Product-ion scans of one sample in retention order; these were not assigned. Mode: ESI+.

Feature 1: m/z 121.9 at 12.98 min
102.9:1000|92.9:861|103.9:397|74.9:341|105.0:199|78.9:145|93.9:113|80.0:111|74.0:65|94.9:56|113.3:53|64.9:50|112.1:41|58.9:38|89.0:36|75.9:33|106.9:28|109.2:27|105.9:21|57.0:20

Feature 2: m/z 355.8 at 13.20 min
336.9:1000|337.9:579|164.9:435|267.0:292|287.0:284|285.0:230|311.0:224|339.0:95|309.2:72|295.0:71|254.1:69|219.1:64|268.1:50|329.1:45|271.1:39|288.1:36|226.0:32|245.9:30|306.1:28|213.0:25|326.9:25|319.1:22

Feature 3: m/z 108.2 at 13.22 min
92.8:1000|90.9:780|78.9:674|80.9:299|80.0:255|96.2:243|66.9:228|89.9:140|92.0:109|97.9:87|87.8:69|105.5:57|100.1:56|72.9:52|93.5:45|89.0:38|70.9:25

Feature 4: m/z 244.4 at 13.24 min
226.1:1000|227.0:798|146.9:146|170.9:139|217.1:136|225.0:108|181.0:100|176.9:78|228.1:69|175.8:58|198.1:56|120.0:47|216.1:44|129.0:41|209.0:37|155.9:34|185.0:33|174.9:32|201.1:24|200.0:24|199.1:24|107.8:22

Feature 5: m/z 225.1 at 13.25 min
208.0:1000|209.0:419|198.0:399|197.1:127|207.2:93|129.0:93|170.2:68|183.1:65|183.8:55|195.2:52|148.0:50|85.0:45|196.1:45|182.2:37|127.8:36|216.3:33|155.0:33|142.1:30|215.2:27|179.8:27|168.8:26|152.0:24

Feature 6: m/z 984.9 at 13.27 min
965.7:1000|938.0:752|966.7:716|960.7:324|934.7:314|913.7:241|918.4:231|941.3:200|937.3:196|964.8:181|951.4:166|954.9:136|956.2:130|961.9:130|916.0:125|938.5:121|914.9:116|900.9:112|945.8:112|894.1:109|968.1:103|919.0:98

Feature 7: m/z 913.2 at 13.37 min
893.9:1000|895.7:560|894.9:555|866.9:527|844.6:426|889.0:408|845.9:344|867.4:333|844.1:302|854.1:265|852.0:263|866.0:229|692.0:199|871.7:178|879.0:168|881.5:162|865.0:157|877.9:156|890.2:124|776.7:119|839.6:110|850.2:89

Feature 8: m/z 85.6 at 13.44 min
57.0:1000|73.4:323|75.8:209|72.9:193|55.8:164|68.9:111|68.0:96|67.0:90|83.0:54|81.9:52|71.8:46

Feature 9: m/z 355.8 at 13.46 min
337.0:1000|338.0:475|164.9:447|285.0:286|267.0:252|286.8:222|311.0:217|326.9:109|295.0:102|288.0:70|309.0:68|311.9:49|254.1:47|272.3:43|268.1:40|339.1:38|281.2:35|285.9:34|219.0:33|220.0:24|347.6:21

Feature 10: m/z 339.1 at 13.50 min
321.2:1000|303.3:556|322.2:281|304.3:157|212.1:84|254.2:67|192.0:63|226.2:60|268.2:60|198.1:57|240.2:56|184.1:51|320.6:42|170.1:40|163.1:39|282.2:39|149.1:35|142.0:35|191.1:33|155.9:28|177.1:28|127.9:27

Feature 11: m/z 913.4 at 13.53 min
894.9:1000|895.8:625|865.9:554|871.0:528|894.1:506|896.8:379|878.1:328|866.8:308|868.1:260|692.1:250|829.7:206|845.9:195|869.3:192|839.7:187|776.6:182|865.2:167|875.8:162|793.9:151|870.3:150|879.0:143|864.7:140|867.4:131

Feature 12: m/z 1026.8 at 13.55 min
1007.9:1000|1003.6:991|1008.4:699|1009.6:646|1002.9:375|911.5:354|993.4:333|959.3:275|946.6:223|981.8:213|997.1:210|995.5:189|994.5:184|990.7:184|999.5:180|942.0:158|988.0:155|968.7:141|917.0:141|966.2:140|847.7:139|991.3:135

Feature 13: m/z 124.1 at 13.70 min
80.9:1000|106.9:470|94.9:354|56.9:205|105.8:154|81.9:144|66.9:114|111.6:108|95.9:75|82.8:65|114.2:56|104.8:54|112.3:37|101.0:33|79.0:28|73.8:25|120.8:24

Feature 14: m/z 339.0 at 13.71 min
321.2:1000|303.3:504|322.2:242|304.3:162|240.2:71|254.2:65|226.1:62|198.1:58|268.2:56|212.2:56|184.1:47|282.2:47|163.0:44|170.1:43|149.0:36|156.1:30|142.0:27|191.1:27|135.0:25|192.0:23|177.1:22|205.2:22

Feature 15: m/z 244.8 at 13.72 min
227.0:1000|226.1:583|170.9:382|181.1:337|176.9:307|217.1:270|147.0:159|228.1:154|119.9:105|175.8:100|216.0:81|198.1:59|209.0:55|155.9:51|199.1:50|108.8:47|174.9:40|128.9:39|200.0:36|185.0:34|200.9:31|107.8:29

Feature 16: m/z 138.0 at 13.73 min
95.8:1000|109.9:521|81.0:424|94.9:421|81.9:395|121.1:310|78.9:132|97.0:105|93.8:88|82.9:67|96.4:24

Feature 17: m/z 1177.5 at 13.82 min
1124.5:1000|1119.2:607|1150.6:306|1160.3:306|1121.4:302|1159.0:301|1157.9:288|1144.2:269|1143.2:244|1046.1:226|888.8:218|1122.8:204|1130.0:127|1089.1:126|994.2:107|959.8:100|1141.5:99|1064.1:97|778.9:97|1100.6:93

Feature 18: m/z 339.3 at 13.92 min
321.3:1000|303.2:467|322.2:340|304.3:171|240.2:73|254.2:66|226.2:66|212.1:59|268.2:55|198.1:53|282.2:45|184.1:39|163.0:37|156.1:37|192.0:36|292.7:35|170.0:35|149.1:34|142.0:31|177.1:31|128.0:27|135.0:27

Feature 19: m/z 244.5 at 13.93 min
226.1:1000|227.0:956|170.9:345|217.0:252|181.0:231|176.9:224|147.0:142|228.0:128|119.9:119|198.1:94|175.9:92|209.0:65|108.8:50|216.0:49|107.7:46|155.9:43|201.0:41|198.9:39|200.1:31|174.8:31|225.2:28|129.0:26

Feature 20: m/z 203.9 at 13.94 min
73.8:1000|184.9:733|134.9:707|186.0:442|142.9:346|157.1:167|113.0:113|175.0:104|187.0:103|74.7:88|188.8:87|191.7:81|135.9:78|161.0:73|182.9:58|168.1:47|130.0:46|133.1:44|146.9:41|126.0:41|158.7:38|129.0:38

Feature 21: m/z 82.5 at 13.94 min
69.8:1000|78.8:562|60.8:322|70.4:95|79.4:45|54.9:36|61.4:24

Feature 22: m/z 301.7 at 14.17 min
245.0:1000|232.9:548|284.2:269|283.2:201|255.3:128|292.0:110|246.0:102|171.0:95|273.1:89|266.0:60|175.3:59|239.0:50|244.3:46|258.8:44|256.0:40|176.0:40|271.0:39|90.9:38|240.9:37|120.0:36|254.6:36|130.7:35

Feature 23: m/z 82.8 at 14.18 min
54.8:1000|70.5:655|79.4:459|69.8:338|78.7:307|60.8:172|61.5:159|71.9:53|79.9:44|71.4:28

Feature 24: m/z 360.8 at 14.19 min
214.0:1000|300.8:577|324.9:530|342.9:332|291.9:157|240.8:122|162.9:100|244.8:99|315.1:98|342.2:94|180.9:91|270.5:84|252.8:80|293.0:75|271.0:68|344.1:68|239.0:59|245.4:55|354.5:51|221.0:50|247.8:46|316.2:44

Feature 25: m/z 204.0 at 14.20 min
134.8:1000|73.9:842|185.0:608|186.1:513|187.0:293|142.9:285|157.0:166|174.8:139|163.0:124|128.9:116|147.1:94|144.0:90|160.9:88|162.0:86|112.8:77|159.2:75|173.1:71|126.0:65|194.6:59|135.9:56|133.0:56|189.7:53

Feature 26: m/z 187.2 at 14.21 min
140.1:1000|167.9:351|169.0:294|155.0:219|125.9:210|83.9:158|112.1:123|141.0:122|157.8:118|126.9:105|143.2:105|127.4:80|163.1:51|100.9:47|87.7:45|159.3:40|108.2:37

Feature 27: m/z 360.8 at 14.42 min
324.9:1000|214.0:913|300.7:625|343.1:610|292.0:331|342.2:277|271.0:264|293.1:185|270.1:149|337.0:140|245.2:119|325.9:112|241.0:111|217.0:93|191.0:82|206.2:82|225.0:79|332.7:75|341.3:68|156.0:61|256.5:56|315.1:53

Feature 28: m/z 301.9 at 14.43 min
245.0:1000|232.9:389|284.1:200|283.0:156|285.2:151|255.0:142|233.8:63|166.0:56|235.1:53|212.3:44|204.1:43|164.9:43|90.9:41|273.1:40|256.0:36|129.8:35|158.3:34|116.1:31|266.0:29|167.0:28|200.2:24|243.1:23

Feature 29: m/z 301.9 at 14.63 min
245.0:1000|232.8:464|284.2:208|255.0:165|246.1:131|171.0:84|283.2:76|253.1:63|240.0:55|256.6:51|165.0:51|115.9:46|120.8:44|172.0:41|285.1:40|90.9:37|255.9:37|229.3:33|130.0:33|194.5:31|291.5:26|234.8:26

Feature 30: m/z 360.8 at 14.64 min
300.8:1000|325.0:979|214.0:712|292.8:449|270.8:440|341.3:353|291.8:333|343.0:267|342.2:166|240.9:149|330.1:144|253.0:129|275.2:117|300.0:109|338.3:101|315.0:100|314.0:99|289.1:93|354.5:84|245.1:84|303.9:84|329.4:73

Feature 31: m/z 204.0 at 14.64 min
134.9:1000|73.8:253|185.0:250|186.0:225|186.9:210|142.9:175|175.1:64|90.9:62|147.1:53|157.1:44|161.0:40|162.9:40|162.0:35|182.3:34|75.0:28|135.9:27|129.1:25|144.0:23|168.1:23|119.8:22

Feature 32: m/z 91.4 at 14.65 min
72.9:1000|71.8:693|71.1:618|88.2:460|62.7:278|61.8:200|73.8:164|78.8:156|79.9:84

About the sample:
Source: Streptomyces coelicolor
Instrument: LTQ FT
Preparation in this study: nanoDESI-MS directly from colonies on agar; polar and non-polar extraction solvents; LTQ FT instrument.
Treatment: HYM signaling metabolite
Material: colony on agar
Strain: M145
Time: day 1
Title: Streptomyces coelicolor vs. bacterial signaling molecules
